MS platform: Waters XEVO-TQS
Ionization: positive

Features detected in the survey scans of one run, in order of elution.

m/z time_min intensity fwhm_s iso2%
123.755 9.70 2.1e6 12 -
111.011 9.74 7.8e6 27 -
111.203 9.74 7.5e6 20 -
111.267 9.74 6.6e6 18 -
110.819 9.74 6.4e6 24 -
151.228 9.74 3.1e6 12 -
122.154 9.74 2.7e6 24 -
182.158 9.74 2.7e6 14 -
293.064 9.74 2.5e6 22 -
127.598 9.74 1.8e6 12 -
142.711 9.77 4.6e6 24 -
98.203 9.77 4.1e6 16 -
141.942 9.77 3.7e6 14 -
142.455 9.77 3.6e6 12 -
142.070 9.77 3.6e6 10 -
97.307 9.77 3.2e6 16 -
83.089 9.77 2.9e6 10 -
142.199 9.77 2.7e6 12 -
112.292 9.81 3.2e6 10 -
70.217 9.81 3.0e6 14 -
100.765 9.81 2.3e6 18 -
86.035 9.81 2.2e6 10 -
83.025 9.81 2.2e6 14 -
